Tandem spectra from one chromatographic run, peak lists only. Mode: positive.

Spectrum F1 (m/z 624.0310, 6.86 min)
    mass:393.9688; ab:4
    mass:413.9767; ab:2
    mass:415.9701; ab:2
    mass:455.9859; ab:3
    mass:475.9927; ab:3
    mass:477.9877; ab:5
    mass:540.0048; ab:13
    mass:558.0151; ab:4
    mass:622.0293; ab:100
    mass:624.0334; ab:2

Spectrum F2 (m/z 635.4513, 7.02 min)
    mass:321.2422; ab:20
    mass:335.1628; ab:22
    mass:337.1005; ab:25
    mass:337.2042; ab:45
    mass:338.2103; ab:18
    mass:339.1974; ab:17
    mass:353.1776; ab:31
    mass:355.2121; ab:100
    mass:356.2184; ab:29
    mass:357.2237; ab:18

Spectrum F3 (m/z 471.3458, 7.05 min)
    mass:121.1010; ab:20
    mass:135.1202; ab:19
    mass:187.1534; ab:17
    mass:221.1485; ab:16
    mass:235.1686; ab:30
    mass:245.1889; ab:23
    mass:323.1661; ab:21
    mass:337.2049; ab:18
    mass:351.0986; ab:34
    mass:471.3441; ab:100

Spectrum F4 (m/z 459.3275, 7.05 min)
    mass:151.0770; ab:13
    mass:243.0894; ab:8
    mass:251.0943; ab:8
    mass:297.2163; ab:8
    mass:382.1840; ab:13
    mass:398.1703; ab:8
    mass:403.0969; ab:8
    mass:405.0388; ab:8
    mass:414.1671; ab:9
    mass:459.3278; ab:100

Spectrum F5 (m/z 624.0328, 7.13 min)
    mass:393.9694; ab:4
    mass:413.9740; ab:2
    mass:455.9857; ab:3
    mass:475.9945; ab:3
    mass:477.9871; ab:6
    mass:540.0051; ab:13
    mass:541.0082; ab:2
    mass:558.0148; ab:3
    mass:622.0295; ab:100
    mass:624.0344; ab:3

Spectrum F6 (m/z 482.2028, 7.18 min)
    mass:239.1339; ab:10
    mass:245.1487; ab:2
    mass:257.1447; ab:12
    mass:258.1476; ab:2
    mass:275.1560; ab:14
    mass:276.1599; ab:3
    mass:310.3117; ab:2
    mass:380.1681; ab:2
    mass:441.3073; ab:3
    mass:482.2025; ab:100

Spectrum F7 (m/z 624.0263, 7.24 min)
    mass:393.9654; ab:3
    mass:413.9714; ab:2
    mass:455.9813; ab:3
    mass:475.9886; ab:3
    mass:477.9839; ab:4
    mass:539.9996; ab:12
    mass:541.0011; ab:2
    mass:558.0100; ab:4
    mass:622.0237; ab:100
    mass:624.0289; ab:2

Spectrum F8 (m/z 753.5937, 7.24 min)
    mass:135.1147; ab:21
    mass:149.1305; ab:16
    mass:181.1168; ab:19
    mass:313.2703; ab:31
    mass:323.2658; ab:26
    mass:341.2774; ab:25
    mass:342.2830; ab:17
    mass:359.2888; ab:100
    mass:360.2899; ab:41
    mass:361.2934; ab:17

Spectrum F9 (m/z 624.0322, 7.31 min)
    mass:393.9698; ab:4
    mass:413.9749; ab:2
    mass:415.9706; ab:3
    mass:455.9864; ab:3
    mass:475.9929; ab:3
    mass:477.9878; ab:5
    mass:540.0048; ab:13
    mass:558.0149; ab:4
    mass:622.0288; ab:100
    mass:624.0316; ab:2

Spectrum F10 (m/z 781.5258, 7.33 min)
    mass:229.1175; ab:6
    mass:262.1945; ab:6
    mass:301.1416; ab:16
    mass:343.2325; ab:6
    mass:349.1797; ab:6
    mass:482.1982; ab:21
    mass:483.1989; ab:8
    mass:507.2768; ab:6
    mass:778.5771; ab:6
    mass:781.5248; ab:100

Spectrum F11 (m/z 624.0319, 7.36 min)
    mass:393.9696; ab:3
    mass:455.9871; ab:3
    mass:475.9933; ab:3
    mass:477.9883; ab:6
    mass:540.0053; ab:12
    mass:558.0157; ab:4
    mass:622.0295; ab:100

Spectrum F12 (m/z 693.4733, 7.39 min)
    mass:301.1395; ab:2
    mass:307.1783; ab:2
    mass:308.1440; ab:2
    mass:366.2034; ab:3
    mass:404.1914; ab:2
    mass:415.3288; ab:2
    mass:425.9362; ab:2
    mass:494.6995; ab:2
    mass:510.3707; ab:2
    mass:693.4736; ab:100

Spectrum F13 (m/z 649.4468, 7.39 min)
    mass:231.7578; ab:3
    mass:251.0283; ab:3
    mass:301.1393; ab:4
    mass:323.2556; ab:4
    mass:351.1573; ab:4
    mass:351.1979; ab:3
    mass:422.6607; ab:3
    mass:470.7899; ab:3
    mass:483.4024; ab:3
    mass:649.4466; ab:100

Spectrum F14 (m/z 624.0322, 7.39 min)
    mass:393.9694; ab:3
    mass:413.9757; ab:2
    mass:455.9851; ab:3
    mass:475.9924; ab:3
    mass:477.9880; ab:5
    mass:540.0048; ab:13
    mass:541.0062; ab:2
    mass:558.0138; ab:4
    mass:622.0291; ab:100
    mass:624.0318; ab:2

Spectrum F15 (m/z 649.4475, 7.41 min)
    mass:247.2008; ab:2
    mass:301.1417; ab:5
    mass:307.2225; ab:2
    mass:351.1574; ab:1
    mass:353.1791; ab:1
    mass:510.0968; ab:1
    mass:510.6537; ab:1
    mass:517.2961; ab:1
    mass:619.5824; ab:2
    mass:649.4478; ab:100

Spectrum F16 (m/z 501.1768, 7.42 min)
    mass:148.9973; ab:7
    mass:225.1572; ab:8
    mass:270.1886; ab:7
    mass:353.1926; ab:14
    mass:415.2467; ab:7
    mass:433.3360; ab:6
    mass:451.2622; ab:15
    mass:461.2542; ab:7
    mass:499.3758; ab:26
    mass:501.1769; ab:100

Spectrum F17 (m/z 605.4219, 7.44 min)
    mass:107.0859; ab:1
    mass:178.1174; ab:1
    mass:301.1408; ab:2
    mass:301.1801; ab:1
    mass:302.1396; ab:1
    mass:396.1548; ab:1
    mass:412.1145; ab:1
    mass:419.1854; ab:3
    mass:477.2370; ab:1
    mass:605.4222; ab:100

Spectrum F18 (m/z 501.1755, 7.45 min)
    mass:135.1191; ab:14
    mass:155.0393; ab:14
    mass:165.0291; ab:15
    mass:329.1072; ab:16
    mass:353.1895; ab:18
    mass:433.2609; ab:15
    mass:451.2717; ab:18
    mass:498.3580; ab:20
    mass:499.3707; ab:13
    mass:501.1784; ab:100

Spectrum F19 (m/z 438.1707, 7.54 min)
    mass:59.0153; ab:8
    mass:109.1057; ab:9
    mass:167.1059; ab:8
    mass:185.0080; ab:9
    mass:241.0628; ab:9
    mass:254.1082; ab:9
    mass:275.1513; ab:8
    mass:337.1779; ab:20
    mass:409.2704; ab:8
    mass:438.1693; ab:100

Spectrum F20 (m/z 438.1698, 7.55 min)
    mass:115.9551; ab:12
    mass:237.0652; ab:12
    mass:240.0771; ab:12
    mass:257.2229; ab:15
    mass:285.1183; ab:13
    mass:301.1392; ab:17
    mass:305.2476; ab:12
    mass:340.2915; ab:12
    mass:355.1933; ab:24
    mass:438.1683; ab:100

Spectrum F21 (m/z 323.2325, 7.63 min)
    mass:107.0772; ab:100
    mass:109.0935; ab:50
    mass:121.0914; ab:88
    mass:149.1202; ab:77
    mass:153.1157; ab:52
    mass:163.1357; ab:58
    mass:167.1299; ab:91
    mass:177.1486; ab:100
    mass:247.2237; ab:97
    mass:323.2315; ab:72

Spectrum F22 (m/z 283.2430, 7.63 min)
    mass:95.0781; ab:39
    mass:107.0775; ab:78
    mass:109.0933; ab:37
    mass:121.0918; ab:93
    mass:125.0866; ab:34
    mass:135.1066; ab:100
    mass:139.1014; ab:39
    mass:149.1210; ab:69
    mass:163.1356; ab:74
    mass:177.1503; ab:35

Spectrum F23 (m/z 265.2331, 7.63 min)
    mass:93.0638; ab:51
    mass:95.0785; ab:100
    mass:107.0783; ab:76
    mass:109.0930; ab:71
    mass:121.0907; ab:72
    mass:135.1070; ab:82
    mass:149.1213; ab:72
    mass:163.1338; ab:65
    mass:247.2247; ab:42
    mass:265.2350; ab:66

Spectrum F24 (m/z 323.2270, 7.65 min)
    mass:107.0746; ab:63
    mass:121.0904; ab:62
    mass:135.1036; ab:100
    mass:149.1192; ab:69
    mass:153.1124; ab:42
    mass:163.1319; ab:57
    mass:177.1460; ab:53
    mass:191.1588; ab:44
    mass:247.2186; ab:53
    mass:265.2246; ab:55

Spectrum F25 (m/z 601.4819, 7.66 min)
    mass:135.1041; ab:22
    mass:139.0986; ab:21
    mass:149.1182; ab:26
    mass:153.1129; ab:24
    mass:163.1326; ab:23
    mass:247.2192; ab:89
    mass:265.2287; ab:100
    mass:266.2307; ab:32
    mass:283.2380; ab:86
    mass:284.2395; ab:34

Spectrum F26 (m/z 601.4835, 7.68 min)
    mass:135.1044; ab:22
    mass:139.0990; ab:21
    mass:149.1185; ab:26
    mass:153.1133; ab:24
    mass:163.1329; ab:22
    mass:247.2197; ab:91
    mass:265.2292; ab:100
    mass:266.2311; ab:26
    mass:283.2387; ab:86
    mass:284.2401; ab:31

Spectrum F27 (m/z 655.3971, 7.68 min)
    mass:335.1411; ab:5
    mass:337.1506; ab:67
    mass:338.1524; ab:15
    mass:339.1533; ab:4
    mass:353.1619; ab:6
    mass:355.1595; ab:100
    mass:356.1620; ab:18
    mass:357.1637; ab:5
    mass:373.1673; ab:4
    mass:655.3950; ab:5

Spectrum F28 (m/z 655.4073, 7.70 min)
    mass:323.2299; ab:6
    mass:335.1418; ab:9
    mass:336.1494; ab:6
    mass:337.1557; ab:76
    mass:338.1580; ab:17
    mass:339.1564; ab:6
    mass:353.1664; ab:6
    mass:355.1653; ab:100
    mass:356.1677; ab:23
    mass:655.4046; ab:7

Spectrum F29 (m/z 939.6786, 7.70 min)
    mass:339.1937; ab:16
    mass:340.1966; ab:4
    mass:357.2032; ab:30
    mass:358.2059; ab:6
    mass:375.2120; ab:10
    mass:376.2143; ab:3
    mass:639.4371; ab:100
    mass:640.4394; ab:36
    mass:641.4415; ab:7

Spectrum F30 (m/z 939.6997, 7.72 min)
    mass:339.2020; ab:21
    mass:340.2040; ab:4
    mass:357.2108; ab:36
    mass:358.2129; ab:8
    mass:375.2207; ab:15
    mass:376.2224; ab:3
    mass:639.4509; ab:100
    mass:640.4539; ab:35
    mass:641.4554; ab:10

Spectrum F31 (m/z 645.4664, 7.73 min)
    mass:301.1400; ab:2
    mass:323.2326; ab:6
    mass:343.2006; ab:6
    mass:345.2173; ab:100
    mass:346.1713; ab:2
    mass:346.2524; ab:75
    mass:347.2538; ab:13
    mass:349.2065; ab:2
    mass:361.2078; ab:3
    mass:363.1783; ab:3

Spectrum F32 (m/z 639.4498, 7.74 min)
    mass:321.1907; ab:15
    mass:323.2333; ab:6
    mass:339.2010; ab:94
    mass:340.2049; ab:24
    mass:357.2093; ab:100
    mass:358.2136; ab:32
    mass:359.2162; ab:6
    mass:375.2191; ab:34
    mass:376.2219; ab:12
    mass:639.4523; ab:27

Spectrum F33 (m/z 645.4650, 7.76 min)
    mass:323.2390; ab:3
    mass:330.1588; ab:2
    mass:343.2032; ab:5
    mass:345.2173; ab:100
    mass:346.2510; ab:42
    mass:347.2207; ab:7
    mass:347.2546; ab:14
    mass:379.2171; ab:2
    mass:381.1862; ab:2

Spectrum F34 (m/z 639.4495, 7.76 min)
    mass:321.1900; ab:20
    mass:336.2339; ab:4
    mass:339.2010; ab:86
    mass:340.2027; ab:12
    mass:341.1985; ab:8
    mass:357.2094; ab:100
    mass:358.2140; ab:24
    mass:375.2183; ab:34
    mass:376.2271; ab:7
    mass:639.4447; ab:20

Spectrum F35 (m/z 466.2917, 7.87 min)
    mass:277.8537; ab:13
    mass:294.2928; ab:100
    mass:295.2998; ab:45
    mass:311.1072; ab:16
    mass:312.3024; ab:25
    mass:327.2024; ab:13
    mass:339.1928; ab:53
    mass:357.2035; ab:32
    mass:367.2480; ab:15
    mass:464.3670; ab:15

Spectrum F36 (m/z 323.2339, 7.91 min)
    mass:107.0778; ab:70
    mass:121.0920; ab:44
    mass:135.1057; ab:56
    mass:149.1212; ab:48
    mass:153.1174; ab:47
    mass:186.2079; ab:100
    mass:247.2228; ab:49
    mass:281.1309; ab:39
    mass:321.2186; ab:48
    mass:323.2326; ab:55

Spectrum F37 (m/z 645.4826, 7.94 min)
    mass:104.1048; ab:5
    mass:309.2606; ab:5
    mass:321.2266; ab:6
    mass:323.2469; ab:6
    mass:343.2099; ab:52
    mass:344.2104; ab:13
    mass:345.2254; ab:100
    mass:346.2284; ab:16
    mass:357.2147; ab:4
    mass:381.1904; ab:5

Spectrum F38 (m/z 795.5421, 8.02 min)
    mass:235.2874; ab:5
    mass:288.9238; ab:5
    mass:321.2412; ab:6
    mass:339.2229; ab:4
    mass:350.2700; ab:11
    mass:391.1938; ab:5
    mass:498.2242; ab:7
    mass:517.3684; ab:5
    mass:661.4797; ab:7
    mass:795.5427; ab:100

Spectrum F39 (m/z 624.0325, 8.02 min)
    mass:393.9699; ab:4
    mass:413.9757; ab:2
    mass:455.9872; ab:3
    mass:475.9921; ab:3
    mass:477.9880; ab:5
    mass:540.0051; ab:13
    mass:541.0082; ab:2
    mass:558.0156; ab:3
    mass:622.0289; ab:100
    mass:624.0325; ab:2

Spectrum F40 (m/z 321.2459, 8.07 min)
    mass:70.9632; ab:14
    mass:123.1155; ab:13
    mass:155.9819; ab:20
    mass:164.0553; ab:17
    mass:168.0305; ab:13
    mass:169.1352; ab:14
    mass:173.1354; ab:13
    mass:201.1674; ab:14
    mass:257.1549; ab:16
    mass:321.2432; ab:100

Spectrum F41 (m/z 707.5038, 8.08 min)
    mass:135.0964; ab:2
    mass:184.0776; ab:3
    mass:321.2459; ab:4
    mass:355.2177; ab:2
    mass:391.1860; ab:2
    mass:405.2073; ab:2
    mass:508.3487; ab:1
    mass:525.2987; ab:2
    mass:566.5601; ab:4
    mass:707.5039; ab:100

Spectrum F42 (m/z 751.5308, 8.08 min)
    mass:46.0326; ab:3
    mass:279.1777; ab:3
    mass:313.2769; ab:12
    mass:319.2291; ab:3
    mass:455.2881; ab:4
    mass:456.2638; ab:3
    mass:471.3013; ab:4
    mass:477.2477; ab:3
    mass:603.9214; ab:4
    mass:751.5304; ab:100

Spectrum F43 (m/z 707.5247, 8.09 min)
    mass:119.0659; ab:1
    mass:184.0813; ab:4
    mass:193.2153; ab:1
    mass:321.2543; ab:3
    mass:337.2166; ab:2
    mass:373.2440; ab:2
    mass:488.2939; ab:1
    mass:566.5744; ab:6
    mass:630.4463; ab:1
    mass:707.5241; ab:100

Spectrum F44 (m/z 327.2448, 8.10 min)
    mass:91.8774; ab:11
    mass:135.1287; ab:13
    mass:149.0323; ab:11
    mass:149.1382; ab:14
    mass:186.2307; ab:23
    mass:189.1668; ab:11
    mass:191.1376; ab:12
    mass:310.1736; ab:13
    mass:325.2274; ab:14
    mass:327.2433; ab:100

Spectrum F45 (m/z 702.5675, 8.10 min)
    mass:133.0922; ab:100
    mass:177.1217; ab:53
    mass:184.0820; ab:71
    mass:221.1494; ab:20
    mass:265.1748; ab:20
    mass:373.2431; ab:21
    mass:503.3362; ab:55
    mass:504.3334; ab:23
    mass:644.0416; ab:24
    mass:702.5651; ab:29

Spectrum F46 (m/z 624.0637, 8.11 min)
    mass:393.9895; ab:4
    mass:413.9958; ab:2
    mass:415.9914; ab:2
    mass:456.0089; ab:3
    mass:476.0162; ab:3
    mass:478.0113; ab:5
    mass:540.0310; ab:13
    mass:558.0422; ab:4
    mass:622.0591; ab:100
    mass:624.0627; ab:3

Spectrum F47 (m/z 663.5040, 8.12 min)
    mass:131.0786; ab:1
    mass:155.0175; ab:1
    mass:178.1232; ab:1
    mass:321.2574; ab:1
    mass:323.2436; ab:1
    mass:338.2905; ab:1
    mass:343.2481; ab:1
    mass:355.2418; ab:1
    mass:622.0673; ab:1
    mass:663.5056; ab:100

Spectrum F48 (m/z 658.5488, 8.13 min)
    mass:133.0948; ab:100
    mass:134.0966; ab:21
    mass:175.1090; ab:16
    mass:177.1221; ab:60
    mass:221.1539; ab:20
    mass:309.2075; ab:15
    mass:343.2329; ab:19
    mass:459.3064; ab:82
    mass:460.3100; ab:23
    mass:597.1944; ab:21

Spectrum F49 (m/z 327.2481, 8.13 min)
    mass:135.0536; ab:11
    mass:141.0770; ab:10
    mass:158.9819; ab:11
    mass:183.1001; ab:11
    mass:186.2298; ab:13
    mass:199.0977; ab:10
    mass:212.8813; ab:10
    mass:231.1553; ab:13
    mass:258.0399; ab:10
    mass:327.2486; ab:100

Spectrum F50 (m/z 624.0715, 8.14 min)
    mass:393.9940; ab:3
    mass:456.0148; ab:3
    mass:476.0230; ab:3
    mass:478.0183; ab:5
    mass:540.0383; ab:12
    mass:541.0416; ab:2
    mass:558.0508; ab:5
    mass:622.0669; ab:100
    mass:624.0716; ab:2

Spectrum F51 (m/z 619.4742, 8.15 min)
    mass:321.2583; ab:18
    mass:331.9714; ab:10
    mass:393.9925; ab:22
    mass:414.0000; ab:14
    mass:456.0135; ab:17
    mass:476.0201; ab:17
    mass:478.0165; ab:31
    mass:540.0358; ab:76
    mass:558.0477; ab:21
    mass:619.4735; ab:100

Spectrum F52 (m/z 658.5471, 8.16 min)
    mass:133.0932; ab:100
    mass:176.1069; ab:14
    mass:177.1217; ab:30
    mass:221.1515; ab:16
    mass:343.2404; ab:17
    mass:371.2407; ab:20
    mass:395.1863; ab:15
    mass:459.3060; ab:16
    mass:460.3088; ab:33
    mass:658.5464; ab:13

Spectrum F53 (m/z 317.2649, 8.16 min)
    mass:119.0888; ab:3
    mass:123.0516; ab:31
    mass:137.0674; ab:6
    mass:139.0561; ab:5
    mass:151.1159; ab:3
    mass:175.1577; ab:3
    mass:193.1334; ab:100
    mass:194.1373; ab:10
    mass:233.1669; ab:3
    mass:234.0894; ab:3

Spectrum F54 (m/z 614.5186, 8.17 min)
    mass:133.0938; ab:100
    mass:175.1035; ab:10
    mass:177.1217; ab:54
    mass:221.1494; ab:17
    mass:265.1730; ab:12
    mass:321.2550; ab:12
    mass:327.1892; ab:26
    mass:327.2460; ab:18
    mass:415.2784; ab:58
    mass:416.2818; ab:16

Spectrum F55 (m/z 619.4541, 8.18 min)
    mass:321.2472; ab:28
    mass:393.9799; ab:9
    mass:413.9864; ab:7
    mass:415.9810; ab:7
    mass:455.9984; ab:11
    mass:476.0049; ab:9
    mass:478.0014; ab:16
    mass:540.0190; ab:40
    mass:558.0298; ab:13
    mass:619.4541; ab:100

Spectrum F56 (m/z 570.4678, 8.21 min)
    mass:131.0728; ab:10
    mass:133.0883; ab:100
    mass:174.0012; ab:8
    mass:177.1141; ab:62
    mass:221.1392; ab:11
    mass:283.1790; ab:13
    mass:300.2974; ab:8
    mass:343.1915; ab:11
    mass:371.2339; ab:57
    mass:372.2408; ab:12

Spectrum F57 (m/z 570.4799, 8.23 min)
    mass:133.0914; ab:100
    mass:177.1198; ab:73
    mass:195.1309; ab:15
    mass:221.1522; ab:17
    mass:283.1834; ab:19
    mass:327.2118; ab:25
    mass:371.2428; ab:79
    mass:372.2476; ab:14
    mass:376.2085; ab:13
    mass:400.8547; ab:13

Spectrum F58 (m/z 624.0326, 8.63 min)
    mass:393.9709; ab:3
    mass:413.9766; ab:3
    mass:415.9712; ab:2
    mass:455.9857; ab:3
    mass:475.9908; ab:3
    mass:477.9893; ab:5
    mass:540.0048; ab:11
    mass:541.0062; ab:2
    mass:558.0157; ab:4
    mass:622.0292; ab:100

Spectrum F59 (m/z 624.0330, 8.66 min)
    mass:393.9692; ab:4
    mass:413.9750; ab:3
    mass:415.9721; ab:2
    mass:455.9855; ab:3
    mass:475.9927; ab:4
    mass:477.9878; ab:6
    mass:540.0042; ab:13
    mass:558.0138; ab:5
    mass:622.0285; ab:100
    mass:624.0323; ab:2

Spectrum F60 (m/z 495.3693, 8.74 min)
    mass:109.1029; ab:16
    mass:229.2163; ab:14
    mass:245.1205; ab:13
    mass:253.1339; ab:21
    mass:267.1627; ab:75
    mass:268.1627; ab:32
    mass:285.1725; ab:90
    mass:286.1748; ab:23
    mass:303.1843; ab:100
    mass:304.1851; ab:24

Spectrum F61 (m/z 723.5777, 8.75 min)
    mass:184.0730; ab:22
    mass:267.1627; ab:59
    mass:267.2084; ab:20
    mass:268.1612; ab:28
    mass:285.1722; ab:98
    mass:303.1819; ab:100
    mass:304.1900; ab:26
    mass:495.3667; ab:32
    mass:496.3690; ab:19
    mass:721.5020; ab:42

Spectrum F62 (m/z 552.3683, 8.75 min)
    mass:173.0166; ab:28
    mass:184.0740; ab:28
    mass:273.1743; ab:29
    mass:283.1343; ab:60
    mass:299.1315; ab:36
    mass:301.1457; ab:78
    mass:319.1571; ab:100
    mass:323.1947; ab:100
    mass:324.1999; ab:35
    mass:337.1671; ab:37

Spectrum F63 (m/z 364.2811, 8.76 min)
    mass:185.0048; ab:41
    mass:193.0732; ab:40
    mass:205.0677; ab:43
    mass:267.1615; ab:42
    mass:279.1025; ab:51
    mass:281.1178; ab:67
    mass:283.1332; ab:100
    mass:299.1295; ab:47
    mass:301.1441; ab:92
    mass:319.1547; ab:83

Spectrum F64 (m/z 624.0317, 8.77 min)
    mass:393.9687; ab:3
    mass:415.9707; ab:2
    mass:455.9864; ab:3
    mass:475.9917; ab:3
    mass:477.9878; ab:5
    mass:540.0052; ab:11
    mass:558.0155; ab:3
    mass:622.0290; ab:100
    mass:624.0339; ab:2

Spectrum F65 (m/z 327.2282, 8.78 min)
    mass:117.9715; ab:12
    mass:133.8926; ab:11
    mass:187.0201; ab:16
    mass:243.1885; ab:12
    mass:262.0335; ab:13
    mass:267.1680; ab:18
    mass:285.1696; ab:29
    mass:303.1823; ab:24
    mass:309.2754; ab:11
    mass:327.2268; ab:100

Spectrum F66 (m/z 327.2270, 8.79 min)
    mass:124.0853; ab:11
    mass:149.0977; ab:11
    mass:159.1173; ab:13
    mass:180.8683; ab:12
    mass:188.1472; ab:12
    mass:224.1531; ab:12
    mass:267.1602; ab:15
    mass:285.1765; ab:29
    mass:303.1855; ab:17
    mass:327.2289; ab:100

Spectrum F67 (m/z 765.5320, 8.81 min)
    mass:267.1641; ab:37
    mass:268.1654; ab:19
    mass:285.1741; ab:59
    mass:303.1837; ab:79
    mass:303.2297; ab:21
    mass:304.1855; ab:23
    mass:357.1511; ab:18
    mass:495.3697; ab:24
    mass:496.3685; ab:18
    mass:765.5295; ab:100

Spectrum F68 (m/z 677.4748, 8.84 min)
    mass:105.0708; ab:2
    mass:107.0914; ab:2
    mass:133.0857; ab:2
    mass:147.1133; ab:3
    mass:186.1095; ab:2
    mass:271.0697; ab:2
    mass:365.3167; ab:2
    mass:674.3315; ab:2
    mass:674.4532; ab:2
    mass:677.4744; ab:100

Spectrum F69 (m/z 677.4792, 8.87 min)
    mass:167.0366; ab:2
    mass:174.1997; ab:1
    mass:299.2016; ab:2
    mass:356.0851; ab:1
    mass:364.2845; ab:2
    mass:375.1958; ab:1
    mass:533.7867; ab:1
    mass:609.1313; ab:2
    mass:662.5773; ab:2
    mass:677.4788; ab:100

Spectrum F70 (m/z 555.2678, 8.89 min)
    mass:119.0861; ab:12
    mass:283.1346; ab:13
    mass:285.1419; ab:13
    mass:299.1390; ab:12
    mass:301.1427; ab:16
    mass:303.1855; ab:12
    mass:318.1545; ab:12
    mass:369.3415; ab:18
    mass:553.3689; ab:12
    mass:555.2670; ab:100

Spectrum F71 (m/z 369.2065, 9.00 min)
    mass:126.9515; ab:12
    mass:158.9537; ab:10
    mass:201.0309; ab:11
    mass:215.9913; ab:12
    mass:235.2357; ab:11
    mass:235.8947; ab:11
    mass:286.1768; ab:11
    mass:327.1665; ab:20
    mass:327.2288; ab:14
    mass:369.2061; ab:100

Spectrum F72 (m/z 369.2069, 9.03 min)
    mass:149.1367; ab:7
    mass:177.1611; ab:6
    mass:180.9807; ab:10
    mass:195.8313; ab:6
    mass:234.9939; ab:9
    mass:244.1568; ab:6
    mass:309.9698; ab:6
    mass:327.2303; ab:11
    mass:329.2443; ab:10
    mass:369.2052; ab:100

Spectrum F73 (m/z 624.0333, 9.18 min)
    mass:393.9703; ab:3
    mass:413.9757; ab:2
    mass:415.9714; ab:2
    mass:455.9873; ab:3
    mass:475.9924; ab:3
    mass:477.9877; ab:5
    mass:540.0050; ab:13
    mass:558.0148; ab:4
    mass:622.0295; ab:100
    mass:624.0324; ab:3

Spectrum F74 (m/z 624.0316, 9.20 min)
    mass:393.9699; ab:4
    mass:415.9711; ab:3
    mass:455.9872; ab:3
    mass:475.9928; ab:3
    mass:477.9877; ab:6
    mass:540.0052; ab:14
    mass:541.0071; ab:2
    mass:558.0151; ab:4
    mass:622.0287; ab:100
    mass:624.0331; ab:2

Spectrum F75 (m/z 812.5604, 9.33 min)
    mass:144.0659; ab:17
    mass:215.1042; ab:13
    mass:264.2664; ab:44
    mass:265.2696; ab:23
    mass:327.2168; ab:13
    mass:352.2547; ab:18
    mass:552.5322; ab:100
    mass:553.5367; ab:33
    mass:554.5433; ab:19
    mass:810.3585; ab:19

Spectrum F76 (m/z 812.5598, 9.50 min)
    mass:97.0285; ab:10
    mass:238.2530; ab:10
    mass:264.2691; ab:27
    mass:265.2758; ab:21
    mass:327.3053; ab:10
    mass:480.2687; ab:15
    mass:552.5309; ab:100
    mass:553.5385; ab:45
    mass:554.5385; ab:13
    mass:795.3707; ab:11

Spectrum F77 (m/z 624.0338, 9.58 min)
    mass:393.9701; ab:3
    mass:413.9761; ab:3
    mass:415.9705; ab:2
    mass:455.9865; ab:3
    mass:475.9920; ab:4
    mass:477.9881; ab:7
    mass:540.0051; ab:14
    mass:558.0160; ab:5
    mass:622.0289; ab:100
    mass:624.0323; ab:3

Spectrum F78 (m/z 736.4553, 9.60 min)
    mass:162.0209; ab:24
    mass:165.0896; ab:38
    mass:166.0919; ab:15
    mass:179.0472; ab:85
    mass:233.0590; ab:29
    mass:291.0685; ab:16
    mass:306.2762; ab:21
    mass:308.0913; ab:100
    mass:309.0952; ab:23
    mass:359.1714; ab:14

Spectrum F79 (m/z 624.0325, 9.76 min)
    mass:331.9529; ab:2
    mass:393.9689; ab:4
    mass:455.9867; ab:3
    mass:475.9924; ab:4
    mass:477.9885; ab:6
    mass:540.0061; ab:13
    mass:558.0159; ab:5
    mass:622.0294; ab:100
    mass:624.0340; ab:2

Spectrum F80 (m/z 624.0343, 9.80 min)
    mass:393.9693; ab:4
    mass:413.9760; ab:3
    mass:415.9716; ab:3
    mass:455.9863; ab:4
    mass:475.9921; ab:4
    mass:477.9883; ab:6
    mass:540.0052; ab:13
    mass:558.0159; ab:6
    mass:622.0289; ab:100
    mass:624.0292; ab:3

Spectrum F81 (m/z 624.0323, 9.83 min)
    mass:393.9703; ab:3
    mass:413.9764; ab:2
    mass:415.9724; ab:3
    mass:455.9861; ab:3
    mass:475.9927; ab:4
    mass:477.9884; ab:6
    mass:540.0049; ab:13
    mass:558.0156; ab:4
    mass:622.0286; ab:100
    mass:624.0327; ab:3

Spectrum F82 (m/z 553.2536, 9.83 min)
    mass:119.0834; ab:11
    mass:135.1168; ab:7
    mass:213.0595; ab:6
    mass:264.2585; ab:6
    mass:337.2731; ab:18
    mass:373.0875; ab:6
    mass:402.7979; ab:7
    mass:419.1852; ab:7
    mass:441.3128; ab:7
    mass:553.2533; ab:100

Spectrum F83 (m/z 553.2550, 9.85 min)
    mass:120.0977; ab:1
    mass:285.1353; ab:1
    mass:300.2798; ab:2
    mass:303.2229; ab:2
    mass:419.1822; ab:8
    mass:420.1801; ab:4
    mass:437.5002; ab:2
    mass:503.4651; ab:1
    mass:516.4283; ab:1
    mass:553.2546; ab:100

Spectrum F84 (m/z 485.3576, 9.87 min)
    mass:140.0666; ab:10
    mass:183.0498; ab:11
    mass:201.0485; ab:10
    mass:271.0485; ab:12
    mass:336.0672; ab:10
    mass:338.9411; ab:11
    mass:341.3009; ab:23
    mass:449.2655; ab:11
    mass:483.3892; ab:12
    mass:485.3606; ab:100

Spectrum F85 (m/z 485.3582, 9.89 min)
    mass:124.0854; ab:12
    mass:127.0343; ab:12
    mass:137.0600; ab:12
    mass:162.0645; ab:15
    mass:184.0393; ab:12
    mass:195.1975; ab:16
    mass:197.8699; ab:15
    mass:210.0786; ab:14
    mass:327.2333; ab:13
    mass:485.3585; ab:100

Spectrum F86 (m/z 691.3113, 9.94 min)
    mass:112.9314; ab:2
    mass:119.0870; ab:3
    mass:181.0374; ab:2
    mass:184.0738; ab:3
    mass:369.1817; ab:3
    mass:379.2406; ab:2
    mass:379.2677; ab:2
    mass:552.5396; ab:3
    mass:553.2546; ab:4
    mass:691.3123; ab:100

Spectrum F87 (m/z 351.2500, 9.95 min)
    mass:98.9805; ab:11
    mass:124.9990; ab:34
    mass:181.0744; ab:12
    mass:184.0717; ab:100
    mass:217.0999; ab:13
    mass:234.0360; ab:13
    mass:257.2614; ab:16
    mass:264.2699; ab:61
    mass:265.2710; ab:21
    mass:303.1866; ab:25

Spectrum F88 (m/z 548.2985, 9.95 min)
    mass:99.0425; ab:6
    mass:107.0819; ab:9
    mass:111.0419; ab:7
    mass:119.0853; ab:100
    mass:120.0885; ab:13
    mass:129.0551; ab:11
    mass:133.0661; ab:12
    mass:135.0793; ab:11
    mass:263.1260; ab:37
    mass:264.1290; ab:9

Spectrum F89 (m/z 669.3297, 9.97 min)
    mass:181.0251; ab:49
    mass:189.0317; ab:26
    mass:245.0948; ab:21
    mass:283.1094; ab:25
    mass:313.1194; ab:49
    mass:369.1793; ab:100
    mass:557.2054; ab:37
    mass:613.2687; ab:84
    mass:614.2687; ab:23
    mass:669.3287; ab:71

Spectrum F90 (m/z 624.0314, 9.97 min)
    mass:393.9711; ab:3
    mass:415.9717; ab:2
    mass:455.9846; ab:2
    mass:475.9927; ab:3
    mass:477.9878; ab:5
    mass:540.0059; ab:12
    mass:558.0144; ab:4
    mass:622.0289; ab:100
    mass:624.0303; ab:2

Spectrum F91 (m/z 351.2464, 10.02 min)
    mass:124.9995; ab:17
    mass:125.0860; ab:10
    mass:141.1013; ab:10
    mass:146.1057; ab:10
    mass:184.0710; ab:100
    mass:264.2670; ab:69
    mass:264.3081; ab:10
    mass:265.2719; ab:22
    mass:265.3130; ab:11
    mass:314.2383; ab:11

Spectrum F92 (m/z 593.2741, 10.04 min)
    mass:229.1989; ab:4
    mass:339.2912; ab:4
    mass:462.2440; ab:5
    mass:505.2188; ab:5
    mass:533.2523; ab:28
    mass:533.3199; ab:6
    mass:534.2558; ab:7
    mass:535.2551; ab:5
    mass:571.3271; ab:4
    mass:593.2747; ab:100

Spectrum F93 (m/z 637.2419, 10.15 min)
    mass:147.1014; ab:11
    mass:336.9894; ab:33
    mass:393.0459; ab:38
    mass:394.0509; ab:10
    mass:469.0690; ab:10
    mass:525.1266; ab:35
    mass:526.1309; ab:15
    mass:581.1840; ab:100
    mass:582.1878; ab:37
    mass:637.2415; ab:36

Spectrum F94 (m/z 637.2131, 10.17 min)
    mass:147.0949; ab:10
    mass:336.9749; ab:35
    mass:393.0288; ab:42
    mass:394.0308; ab:7
    mass:469.0494; ab:8
    mass:525.1035; ab:39
    mass:526.1054; ab:11
    mass:581.1577; ab:100
    mass:582.1604; ab:32
    mass:637.2115; ab:29

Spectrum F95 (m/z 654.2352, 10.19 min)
    mass:336.9755; ab:15
    mass:393.0279; ab:20
    mass:525.1006; ab:29
    mass:526.1068; ab:6
    mass:581.1561; ab:100
    mass:582.1589; ab:33
    mass:583.1631; ab:7
    mass:637.2112; ab:69
    mass:638.2137; ab:26
    mass:639.2181; ab:7

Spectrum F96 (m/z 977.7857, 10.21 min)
    mass:345.1820; ab:2
    mass:581.1528; ab:2
    mass:637.2035; ab:8
    mass:638.2098; ab:4
    mass:659.1833; ab:100
    mass:660.1864; ab:50
    mass:661.1900; ab:12
    mass:662.1920; ab:2
    mass:677.1971; ab:3

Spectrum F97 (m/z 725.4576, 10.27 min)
    mass:146.9631; ab:11
    mass:542.4160; ab:61
    mass:543.4165; ab:36
    mass:604.1916; ab:14
    mass:659.1966; ab:100
    mass:660.2012; ab:18
    mass:666.3903; ab:56
    mass:667.3951; ab:15
    mass:668.3994; ab:10
    mass:725.4573; ab:32

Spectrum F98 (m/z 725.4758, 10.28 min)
    mass:146.9649; ab:19
    mass:542.4333; ab:46
    mass:543.4316; ab:27
    mass:544.4357; ab:10
    mass:659.2139; ab:100
    mass:660.2201; ab:34
    mass:661.2236; ab:12
    mass:666.4086; ab:57
    mass:667.4159; ab:20
    mass:725.4746; ab:39

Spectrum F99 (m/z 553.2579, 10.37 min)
    mass:285.1114; ab:10
    mass:294.7528; ab:10
    mass:295.1936; ab:14
    mass:296.1981; ab:12
    mass:301.2152; ab:26
    mass:313.2047; ab:21
    mass:314.2074; ab:11
    mass:331.2140; ab:23
    mass:419.1814; ab:20
    mass:553.2576; ab:100

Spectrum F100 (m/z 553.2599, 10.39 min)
    mass:99.0845; ab:6
    mass:157.0699; ab:6
    mass:257.2516; ab:5
    mass:295.1995; ab:6
    mass:301.2120; ab:13
    mass:331.2167; ab:10
    mass:419.1844; ab:16
    mass:419.2232; ab:5
    mass:420.1863; ab:9
    mass:553.2607; ab:100

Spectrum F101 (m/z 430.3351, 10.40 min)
    mass:103.0537; ab:8
    mass:109.1028; ab:7
    mass:120.0822; ab:100
    mass:121.0844; ab:9
    mass:131.0498; ab:5
    mass:133.9296; ab:5
    mass:149.0616; ab:10
    mass:166.0871; ab:67
    mass:167.0892; ab:7
    mass:313.9074; ab:5

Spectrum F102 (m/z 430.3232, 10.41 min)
    mass:103.0518; ab:7
    mass:107.0473; ab:8
    mass:120.0785; ab:100
    mass:121.0805; ab:27
    mass:131.0471; ab:9
    mass:135.1169; ab:9
    mass:166.0837; ab:68
    mass:166.1128; ab:10
    mass:167.0846; ab:9
    mass:328.1817; ab:7

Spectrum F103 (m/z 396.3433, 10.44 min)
    mass:121.0998; ab:32
    mass:132.1002; ab:100
    mass:156.9764; ab:23
    mass:167.0340; ab:26
    mass:170.9939; ab:22
    mass:174.9850; ab:23
    mass:176.9861; ab:33
    mass:189.0020; ab:26
    mass:193.0096; ab:21
    mass:331.1706; ab:22

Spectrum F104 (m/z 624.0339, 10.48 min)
    mass:393.9701; ab:3
    mass:413.9769; ab:2
    mass:415.9709; ab:2
    mass:455.9868; ab:2
    mass:475.9916; ab:3
    mass:477.9888; ab:5
    mass:540.0046; ab:12
    mass:558.0156; ab:5
    mass:622.0289; ab:100
    mass:624.0313; ab:2

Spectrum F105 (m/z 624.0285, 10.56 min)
    mass:393.9652; ab:3
    mass:413.9739; ab:2
    mass:415.9689; ab:2
    mass:455.9827; ab:3
    mass:475.9894; ab:3
    mass:477.9845; ab:5
    mass:540.0002; ab:12
    mass:558.0114; ab:4
    mass:622.0234; ab:100

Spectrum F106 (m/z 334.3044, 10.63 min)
    mass:95.0846; ab:17
    mass:112.0785; ab:12
    mass:121.0981; ab:20
    mass:138.0885; ab:12
    mass:140.1093; ab:13
    mass:141.0497; ab:12
    mass:152.1425; ab:12
    mass:261.2124; ab:16
    mass:293.2094; ab:12
    mass:334.3047; ab:100

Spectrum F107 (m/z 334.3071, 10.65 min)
    mass:96.0899; ab:11
    mass:110.1053; ab:17
    mass:126.0899; ab:10
    mass:128.1116; ab:11
    mass:137.0964; ab:14
    mass:166.1188; ab:15
    mass:202.1726; ab:11
    mass:295.2030; ab:19
    mass:309.7737; ab:12
    mass:334.3074; ab:100

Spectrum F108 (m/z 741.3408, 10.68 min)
    mass:297.1077; ab:9
    mass:306.2792; ab:12
    mass:366.1811; ab:10
    mass:376.1904; ab:7
    mass:381.2986; ab:18
    mass:382.2993; ab:8
    mass:383.2226; ab:9
    mass:399.1590; ab:11
    mass:591.2343; ab:7
    mass:741.3438; ab:100

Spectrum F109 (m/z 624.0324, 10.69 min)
    mass:393.9710; ab:4
    mass:415.9716; ab:2
    mass:455.9872; ab:3
    mass:475.9932; ab:4
    mass:477.9892; ab:5
    mass:540.0048; ab:16
    mass:541.0084; ab:3
    mass:558.0151; ab:3
    mass:622.0290; ab:100
    mass:624.0336; ab:2

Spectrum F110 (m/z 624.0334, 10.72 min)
    mass:393.9697; ab:3
    mass:415.9704; ab:2
    mass:455.9854; ab:3
    mass:475.9933; ab:4
    mass:477.9877; ab:5
    mass:540.0054; ab:12
    mass:541.0073; ab:2
    mass:558.0134; ab:4
    mass:622.0289; ab:100
    mass:624.0326; ab:2

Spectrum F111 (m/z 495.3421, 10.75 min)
    mass:141.0281; ab:14
    mass:150.8920; ab:12
    mass:191.1014; ab:28
    mass:212.0800; ab:11
    mass:327.2264; ab:13
    mass:328.2359; ab:13
    mass:333.9897; ab:11
    mass:341.3350; ab:11
    mass:355.1855; ab:13
    mass:495.3428; ab:100

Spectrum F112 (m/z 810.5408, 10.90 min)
    mass:138.0544; ab:22
    mass:204.0865; ab:32
    mass:238.2483; ab:43
    mass:264.2637; ab:74
    mass:265.2671; ab:27
    mass:286.0628; ab:25
    mass:480.2680; ab:37
    mass:552.5294; ab:100
    mass:630.6113; ab:24
    mass:807.6370; ab:30

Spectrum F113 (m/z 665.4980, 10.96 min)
    mass:240.2184; ab:8
    mass:294.2701; ab:10
    mass:312.2842; ab:8
    mass:381.2744; ab:7
    mass:391.9715; ab:8
    mass:506.4823; ab:12
    mass:524.4842; ab:100
    mass:525.4860; ab:56
    mass:526.4935; ab:14
    mass:621.9991; ab:9

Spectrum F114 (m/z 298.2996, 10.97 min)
    mass:101.0606; ab:14
    mass:110.0941; ab:14
    mass:116.1020; ab:18
    mass:121.0599; ab:10
    mass:125.0953; ab:15
    mass:169.0942; ab:11
    mass:173.1515; ab:12
    mass:219.2067; ab:11
    mass:257.2385; ab:24
    mass:298.3004; ab:100

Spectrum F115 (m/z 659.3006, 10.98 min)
    mass:168.0604; ab:12
    mass:301.1305; ab:18
    mass:337.2745; ab:8
    mass:400.2080; ab:8
    mass:414.7808; ab:9
    mass:524.7292; ab:8
    mass:639.3471; ab:9
    mass:655.7686; ab:9
    mass:657.4078; ab:9
    mass:659.2988; ab:100

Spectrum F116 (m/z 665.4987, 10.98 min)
    mass:183.0693; ab:8
    mass:264.2565; ab:12
    mass:312.2775; ab:15
    mass:313.2766; ab:17
    mass:327.2181; ab:13
    mass:327.3320; ab:8
    mass:411.3276; ab:15
    mass:524.4866; ab:100
    mass:525.4864; ab:29
    mass:622.0098; ab:10

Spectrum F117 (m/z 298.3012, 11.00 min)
    mass:108.0624; ab:10
    mass:116.1042; ab:10
    mass:133.1015; ab:10
    mass:135.1100; ab:15
    mass:143.0998; ab:11
    mass:161.1255; ab:10
    mass:228.9823; ab:11
    mass:242.2534; ab:11
    mass:257.2392; ab:13
    mass:298.3018; ab:100

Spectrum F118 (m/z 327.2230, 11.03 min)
    mass:50.9585; ab:11
    mass:139.1036; ab:10
    mass:162.8698; ab:10
    mass:169.0460; ab:11
    mass:183.0907; ab:9
    mass:186.8647; ab:10
    mass:210.8794; ab:10
    mass:265.1172; ab:11
    mass:309.1946; ab:11
    mass:327.2228; ab:100

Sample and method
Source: Homo sapiens
Instrument: maXis
Preparation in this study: C18 reversed-phase LC-MS/MS, positive polarity, maXis instrument.
Clinical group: inflammatory bowel disease
Material: stool
Method: C18 LC-MS/MS, positive mode, maXis
Project: IBD Biobank Stool Samples - C18-LC-MS/MS Positive Polarity
Keywords: Human, IBD, Stool
